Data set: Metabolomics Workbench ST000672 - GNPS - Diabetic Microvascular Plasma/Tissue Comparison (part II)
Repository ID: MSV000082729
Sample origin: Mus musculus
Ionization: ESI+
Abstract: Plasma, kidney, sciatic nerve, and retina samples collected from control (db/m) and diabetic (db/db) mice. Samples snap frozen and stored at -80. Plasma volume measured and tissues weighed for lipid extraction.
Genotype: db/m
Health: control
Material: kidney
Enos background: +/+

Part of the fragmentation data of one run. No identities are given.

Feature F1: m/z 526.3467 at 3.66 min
picco 59.0636 int. 999
picco 89.0569 int. 113
picco 185.0927 int. 70
picco 327.2093 int. 455
picco 385.2798 int. 544
picco 413.2787 int. 139
picco 482.3954 int. 113
picco 491.4522 int. 114
picco 508.3011 int. 77
picco 508.4237 int. 232

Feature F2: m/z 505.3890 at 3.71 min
picco 59.0643 int. 37
picco 89.0592 int. 59
picco 133.0847 int. 26
picco 177.1033 int. 15
picco 362.2325 int. 70
picco 385.2205 int. 33
picco 447.3040 int. 23
picco 459.2817 int. 48
picco 496.8741 int. 225
picco 505.3868 int. 999

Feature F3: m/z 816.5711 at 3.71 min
picco 184.0732 int. 104
picco 341.3049 int. 15
picco 613.4904 int. 7
picco 639.4922 int. 22
picco 657.5071 int. 38
picco 675.5137 int. 41
picco 757.4377 int. 7
picco 780.5131 int. 35
picco 798.5466 int. 181
picco 816.5591 int. 999

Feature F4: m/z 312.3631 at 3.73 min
picco 60.0851 int. 21
picco 169.1037 int. 16
picco 183.1039 int. 24
picco 193.1171 int. 14
picco 221.1163 int. 76
picco 227.1331 int. 34
picco 270.1801 int. 43
picco 295.1927 int. 123
picco 295.2099 int. 25
picco 312.3622 int. 999

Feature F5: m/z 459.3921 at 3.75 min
picco 59.0637 int. 382
picco 88.1091 int. 80
picco 100.1172 int. 62
picco 184.0803 int. 231
picco 399.0982 int. 62
picco 399.3031 int. 139
picco 441.3089 int. 130
picco 459.3941 int. 999

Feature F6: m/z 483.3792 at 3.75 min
picco 88.1122 int. 75
picco 89.0616 int. 142
picco 133.0863 int. 73
picco 177.1105 int. 190
picco 184.0693 int. 151
picco 216.9316 int. 94
picco 363.2710 int. 121
picco 423.3233 int. 999
picco 474.8609 int. 519
picco 483.3818 int. 739

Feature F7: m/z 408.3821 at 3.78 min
picco 71.0880 int. 29
picco 113.1337 int. 26
picco 149.0235 int. 999
picco 167.0342 int. 137
picco 261.1479 int. 30
picco 279.1603 int. 93
picco 391.2850 int. 494
picco 408.3840 int. 23

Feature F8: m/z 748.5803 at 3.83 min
picco 184.0721 int. 62
picco 358.3116 int. 99
picco 413.2644 int. 999
picco 467.3683 int. 44
picco 589.4771 int. 96
picco 607.4650 int. 58
picco 607.4883 int. 70
picco 630.4144 int. 39
picco 730.4866 int. 38
picco 730.5137 int. 72

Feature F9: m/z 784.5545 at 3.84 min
picco 184.0727 int. 190
picco 601.4824 int. 25
picco 625.4770 int. 50
picco 643.4567 int. 74
picco 643.4920 int. 35
picco 725.5097 int. 28
picco 766.5143 int. 158
picco 766.5447 int. 108
picco 767.4558 int. 29
picco 784.5430 int. 999

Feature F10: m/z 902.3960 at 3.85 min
picco 767.2876 int. 68
picco 807.3192 int. 50
picco 843.4752 int. 33
picco 885.3688 int. 999
picco 902.3944 int. 116

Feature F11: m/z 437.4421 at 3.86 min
picco 88.1126 int. 194
picco 149.0228 int. 616
picco 150.0267 int. 291
picco 167.0325 int. 115
picco 184.0727 int. 142
picco 279.1581 int. 86
picco 280.1594 int. 168
picco 350.3388 int. 88
picco 392.2867 int. 999
picco 437.4448 int. 248

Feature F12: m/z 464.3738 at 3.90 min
picco 74.0989 int. 999
picco 124.9954 int. 217
picco 149.0291 int. 135
picco 171.1456 int. 72
picco 184.0742 int. 263
picco 391.2821 int. 109
picco 405.2241 int. 279
picco 423.3346 int. 171

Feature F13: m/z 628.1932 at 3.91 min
picco 207.0302 int. 73
picco 223.0622 int. 214
picco 266.9971 int. 240
picco 281.0505 int. 201
picco 341.0167 int. 188
picco 355.0710 int. 818
picco 371.0997 int. 999
picco 429.0924 int. 191
picco 445.1205 int. 261
picco 628.1918 int. 561

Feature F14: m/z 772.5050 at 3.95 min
picco 184.0738 int. 39
picco 313.2704 int. 39
picco 531.3969 int. 24
picco 613.4847 int. 330
picco 631.4958 int. 196
picco 654.4130 int. 52
picco 736.4933 int. 69
picco 754.5029 int. 260
picco 755.6001 int. 32
picco 772.5140 int. 999

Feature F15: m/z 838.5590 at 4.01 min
picco 184.0731 int. 118
picco 660.4243 int. 8
picco 679.4929 int. 10
picco 697.5011 int. 21
picco 700.4522 int. 9
picco 779.4872 int. 8
picco 802.4955 int. 8
picco 802.5318 int. 9
picco 820.5363 int. 141
picco 838.5526 int. 999

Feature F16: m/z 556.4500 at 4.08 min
picco 89.0618 int. 29
picco 133.0865 int. 57
picco 177.1123 int. 29
picco 371.2263 int. 154
picco 392.3999 int. 27
picco 414.2723 int. 22
picco 520.4636 int. 37
picco 538.4464 int. 312
picco 539.3925 int. 50
picco 556.4484 int. 999

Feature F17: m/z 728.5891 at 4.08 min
picco 177.1137 int. 22
picco 221.1349 int. 42
picco 337.3611 int. 25
picco 341.3455 int. 21
picco 343.2977 int. 27
picco 459.2749 int. 25
picco 569.4544 int. 23
picco 587.4653 int. 117
picco 711.5552 int. 189
picco 728.5900 int. 999

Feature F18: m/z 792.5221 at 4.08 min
picco 125.0002 int. 60
picco 184.0730 int. 999
picco 633.4990 int. 65
picco 651.4561 int. 195
picco 651.4811 int. 106
picco 651.5286 int. 80
picco 732.3089 int. 70
picco 733.4462 int. 160
picco 734.5637 int. 104
picco 774.4733 int. 162

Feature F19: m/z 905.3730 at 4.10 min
picco 722.5012 int. 31
picco 769.2793 int. 22
picco 770.3001 int. 56
picco 810.3193 int. 66
picco 885.3646 int. 21
picco 887.3677 int. 52
picco 887.4082 int. 22
picco 888.3734 int. 999

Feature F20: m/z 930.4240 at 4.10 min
picco 184.0745 int. 21
picco 608.4109 int. 25
picco 649.2084 int. 31
picco 689.2463 int. 35
picco 767.2975 int. 39
picco 807.3190 int. 55
picco 870.4480 int. 18
picco 872.5563 int. 23
picco 885.3687 int. 781
picco 930.4213 int. 999

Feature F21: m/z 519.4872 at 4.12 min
picco 129.1020 int. 197
picco 210.1837 int. 389
picco 210.1947 int. 116
picco 227.2129 int. 97
picco 413.2595 int. 49
picco 413.2730 int. 147
picco 436.2249 int. 84
picco 459.2971 int. 86
picco 502.4550 int. 228
picco 519.4863 int. 999

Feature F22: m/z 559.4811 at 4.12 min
picco 59.0669 int. 71
picco 250.1761 int. 999
picco 499.3021 int. 41
picco 499.3217 int. 62
picco 501.0342 int. 42
picco 559.4756 int. 999

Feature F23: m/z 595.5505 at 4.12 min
picco 59.0610 int. 126
picco 184.0731 int. 32
picco 286.2495 int. 170
picco 488.0682 int. 69
picco 519.4959 int. 89
picco 535.2733 int. 90
picco 577.4365 int. 84
picco 595.5491 int. 999

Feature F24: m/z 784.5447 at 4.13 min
picco 184.0730 int. 113
picco 393.3059 int. 23
picco 599.4966 int. 22
picco 625.4663 int. 22
picco 625.4922 int. 27
picco 643.5128 int. 37
picco 748.5082 int. 29
picco 766.4681 int. 42
picco 766.5361 int. 217
picco 784.5474 int. 999

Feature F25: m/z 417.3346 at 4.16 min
picco 88.1126 int. 54
picco 184.0740 int. 76
picco 357.2646 int. 85
picco 357.2966 int. 36
picco 385.3040 int. 75
picco 385.3348 int. 38
picco 400.2408 int. 38
picco 400.2972 int. 38
picco 400.3304 int. 999
picco 417.3357 int. 350

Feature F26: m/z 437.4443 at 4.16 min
picco 88.1122 int. 216
picco 149.0230 int. 560
picco 150.0271 int. 329
picco 167.0345 int. 126
picco 262.1505 int. 97
picco 279.1539 int. 178
picco 280.1631 int. 150
picco 377.2711 int. 475
picco 392.2870 int. 999
picco 437.4424 int. 188

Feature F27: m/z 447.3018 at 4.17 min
picco 86.0950 int. 40
picco 124.9984 int. 48
picco 184.0720 int. 610
picco 272.2112 int. 71
picco 348.3267 int. 40
picco 387.3571 int. 62
picco 417.2699 int. 22
picco 429.3630 int. 89
picco 447.3078 int. 999

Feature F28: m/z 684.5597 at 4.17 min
picco 177.1075 int. 85
picco 184.0700 int. 174
picco 293.2994 int. 110
picco 294.2084 int. 83
picco 307.3011 int. 197
picco 355.0644 int. 91
picco 397.3447 int. 64
picco 626.4528 int. 121
picco 667.5344 int. 596
picco 684.5513 int. 999

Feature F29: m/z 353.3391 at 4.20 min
picco 59.0707 int. 21
picco 102.1308 int. 28
picco 123.1161 int. 212
picco 319.3043 int. 243
picco 336.3258 int. 999
picco 353.3432 int. 380

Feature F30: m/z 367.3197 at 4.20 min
picco 88.1147 int. 48
picco 151.1509 int. 28
picco 185.1306 int. 32
picco 247.2449 int. 27
picco 279.0978 int. 63
picco 280.0966 int. 169
picco 280.1869 int. 44
picco 280.2110 int. 30
picco 284.1660 int. 32
picco 367.3183 int. 999

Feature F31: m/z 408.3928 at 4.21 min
picco 71.0875 int. 31
picco 113.1331 int. 31
picco 149.0235 int. 999
picco 167.0339 int. 139
picco 261.1472 int. 25
picco 279.1579 int. 85
picco 391.2830 int. 532

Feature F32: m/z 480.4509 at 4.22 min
picco 59.0617 int. 43
picco 88.0780 int. 42
picco 88.1126 int. 999
picco 89.1158 int. 406
picco 90.1181 int. 57
picco 223.0658 int. 56
picco 297.0710 int. 47
picco 355.0733 int. 34
picco 463.3628 int. 133
picco 480.4502 int. 508

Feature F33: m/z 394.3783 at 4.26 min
picco 59.0633 int. 172
picco 149.0232 int. 923
picco 150.0262 int. 847
picco 151.0278 int. 999
picco 152.0304 int. 306
picco 169.0375 int. 259
picco 195.1236 int. 175
picco 377.3049 int. 207
picco 377.3340 int. 183
picco 394.3737 int. 268

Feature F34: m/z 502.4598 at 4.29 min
picco 88.1129 int. 999
picco 100.1142 int. 68
picco 212.9883 int. 133
picco 361.2776 int. 217
picco 382.2677 int. 312
picco 414.2699 int. 93
picco 467.3778 int. 49
picco 502.4596 int. 837

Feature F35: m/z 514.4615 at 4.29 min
picco 55.0640 int. 57
picco 100.1125 int. 453
picco 121.1074 int. 48
picco 124.0899 int. 97
picco 413.2657 int. 155
picco 454.2830 int. 70
picco 496.4108 int. 146
picco 496.4365 int. 146
picco 497.4207 int. 121
picco 514.4598 int. 999

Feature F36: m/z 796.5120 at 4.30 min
picco 184.0728 int. 513
picco 613.4833 int. 255
picco 637.4814 int. 359
picco 655.4935 int. 756
picco 681.5525 int. 354
picco 699.5576 int. 129
picco 737.4668 int. 227
picco 760.4791 int. 98
picco 778.5182 int. 999
picco 779.5110 int. 301

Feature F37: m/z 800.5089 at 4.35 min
picco 184.0717 int. 416
picco 391.2855 int. 184
picco 392.2880 int. 372
picco 393.2903 int. 234
picco 641.5089 int. 285
picco 659.5206 int. 122
picco 720.5336 int. 272
picco 764.5336 int. 140
picco 766.5349 int. 129
picco 782.5430 int. 999

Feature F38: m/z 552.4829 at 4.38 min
picco 85.1040 int. 19
picco 89.0605 int. 45
picco 133.0854 int. 82
picco 177.1116 int. 24
picco 184.0717 int. 67
picco 283.1697 int. 39
picco 341.3418 int. 72
picco 482.3564 int. 23
picco 535.4553 int. 698
picco 552.4795 int. 999

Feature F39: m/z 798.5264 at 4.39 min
picco 149.0220 int. 41
picco 184.0733 int. 55
picco 341.3063 int. 23
picco 391.2835 int. 193
picco 639.4982 int. 114
picco 657.5107 int. 50
picco 762.5010 int. 23
picco 764.5198 int. 45
picco 780.5239 int. 211
picco 798.5319 int. 999

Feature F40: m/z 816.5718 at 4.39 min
picco 184.0730 int. 112
picco 341.3035 int. 20
picco 479.3768 int. 8
picco 639.4966 int. 22
picco 657.5048 int. 29
picco 675.5146 int. 28
picco 780.5192 int. 28
picco 782.5618 int. 32
picco 798.5421 int. 152
picco 816.5636 int. 999

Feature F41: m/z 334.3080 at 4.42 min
picco 205.0927 int. 63
picco 334.3057 int. 999

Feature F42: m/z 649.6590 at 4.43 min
picco 303.3043 int. 58
picco 312.3247 int. 999
picco 321.3155 int. 69
picco 338.3410 int. 794
picco 649.6563 int. 518

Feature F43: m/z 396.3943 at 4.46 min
picco 59.0633 int. 999
picco 321.3067 int. 27
picco 338.3431 int. 262
picco 396.3915 int. 785

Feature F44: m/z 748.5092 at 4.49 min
picco 184.0735 int. 681
picco 385.2757 int. 70
picco 467.3697 int. 207
picco 571.4744 int. 120
picco 573.4861 int. 999
picco 576.3530 int. 69
picco 589.4807 int. 472
picco 590.3827 int. 340
picco 714.5020 int. 759
picco 730.5024 int. 470

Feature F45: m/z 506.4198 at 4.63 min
picco 88.0794 int. 126
picco 88.1141 int. 999
picco 116.1073 int. 39
picco 281.1380 int. 30
picco 313.2779 int. 127
picco 433.4013 int. 37

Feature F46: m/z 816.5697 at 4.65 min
picco 184.0735 int. 121
picco 341.3035 int. 20
picco 519.4041 int. 15
picco 641.5192 int. 22
picco 657.5089 int. 17
picco 675.5195 int. 34
picco 764.5231 int. 22
picco 782.5556 int. 71
picco 798.5563 int. 103
picco 816.5687 int. 999

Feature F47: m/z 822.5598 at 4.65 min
picco 184.0733 int. 134
picco 639.4965 int. 9
picco 663.4932 int. 24
picco 681.5070 int. 34
picco 761.4731 int. 8
picco 763.4883 int. 15
picco 788.5196 int. 13
picco 804.5504 int. 355
picco 819.9391 int. 8
picco 822.5585 int. 999

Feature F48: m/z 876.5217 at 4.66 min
picco 597.4802 int. 35
picco 598.4807 int. 57
picco 599.4954 int. 172
picco 632.3654 int. 32
picco 670.3652 int. 25
picco 716.4839 int. 37
picco 799.4280 int. 22
picco 817.4483 int. 108
picco 859.5132 int. 68
picco 876.5270 int. 999

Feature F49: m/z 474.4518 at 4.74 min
picco 88.1098 int. 43
picco 88.1164 int. 21
picco 100.1132 int. 456
picco 100.1227 int. 68
picco 123.0831 int. 101
picco 377.3140 int. 132
picco 413.2657 int. 46
picco 414.2725 int. 508
picco 456.4100 int. 194
picco 474.4486 int. 999

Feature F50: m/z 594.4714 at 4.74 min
picco 86.0983 int. 39
picco 104.1084 int. 53
picco 104.1159 int. 38
picco 124.9999 int. 65
picco 184.0731 int. 721
picco 371.1067 int. 51
picco 397.3834 int. 999
picco 411.3850 int. 80
picco 457.0117 int. 34
picco 576.4346 int. 460

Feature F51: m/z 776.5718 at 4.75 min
picco 184.0734 int. 143
picco 341.3036 int. 20
picco 385.2730 int. 20
picco 477.3559 int. 20
picco 495.4171 int. 20
picco 635.4631 int. 61
picco 635.5127 int. 51
picco 742.5717 int. 32
picco 758.5709 int. 157
picco 776.5728 int. 999

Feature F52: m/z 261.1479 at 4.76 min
picco 98.9759 int. 999
picco 99.9789 int. 231
picco 140.0021 int. 441
picco 141.0102 int. 118
picco 141.0395 int. 78
picco 159.0333 int. 250
picco 160.0000 int. 167
picco 160.0353 int. 146
picco 200.0631 int. 187
picco 201.0585 int. 351

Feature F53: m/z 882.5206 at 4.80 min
picco 184.0727 int. 174
picco 492.4075 int. 21
picco 697.5243 int. 233
picco 778.5327 int. 55
picco 790.5903 int. 59
picco 806.5680 int. 196
picco 822.5405 int. 24
picco 823.5240 int. 21
picco 824.5764 int. 999
picco 864.5716 int. 23

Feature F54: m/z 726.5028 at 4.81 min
picco 124.9996 int. 17
picco 184.0727 int. 145
picco 336.1370 int. 17
picco 341.3022 int. 75
picco 543.4954 int. 37
picco 585.4825 int. 198
picco 667.4917 int. 12
picco 708.3863 int. 13
picco 708.4558 int. 17
picco 726.5024 int. 999

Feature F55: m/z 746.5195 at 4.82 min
picco 184.0719 int. 152
picco 364.2610 int. 24
picco 383.2538 int. 73
picco 561.4898 int. 24
picco 605.4720 int. 14
picco 605.4984 int. 30
picco 605.5305 int. 18
picco 728.5225 int. 38
picco 737.4442 int. 16
picco 746.5186 int. 999

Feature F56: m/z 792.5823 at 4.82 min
picco 184.0729 int. 140
picco 313.2728 int. 26
picco 359.2627 int. 9
picco 490.2966 int. 10
picco 597.4872 int. 221
picco 651.4886 int. 9
picco 651.5267 int. 18
picco 758.5673 int. 20
picco 774.5607 int. 42
picco 792.5753 int. 999

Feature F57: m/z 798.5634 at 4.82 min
picco 149.0228 int. 35
picco 184.0725 int. 138
picco 391.2818 int. 160
picco 639.4938 int. 40
picco 657.5035 int. 79
picco 683.5610 int. 42
picco 764.5282 int. 29
picco 780.5468 int. 282
picco 781.5369 int. 40
picco 798.5557 int. 999

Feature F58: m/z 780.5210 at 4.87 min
picco 184.0724 int. 50
picco 264.2690 int. 23
picco 313.2752 int. 21
picco 597.4883 int. 29
picco 621.4879 int. 91
picco 639.4964 int. 258
picco 682.5565 int. 111
picco 700.5710 int. 29
picco 762.5034 int. 87
picco 780.5236 int. 999

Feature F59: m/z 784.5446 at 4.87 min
picco 184.0729 int. 388
picco 313.2724 int. 78
picco 314.2730 int. 60
picco 597.4855 int. 137
picco 598.4898 int. 561
picco 599.4951 int. 999
picco 643.5241 int. 178
picco 766.5211 int. 77
picco 766.5654 int. 131
picco 767.5060 int. 63

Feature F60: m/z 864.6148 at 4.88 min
picco 184.0738 int. 235
picco 587.5048 int. 50
picco 681.5016 int. 195
picco 777.4193 int. 62
picco 804.4543 int. 67
picco 804.5055 int. 42
picco 805.4954 int. 351
picco 806.5630 int. 999
picco 846.5702 int. 51
picco 847.5253 int. 58
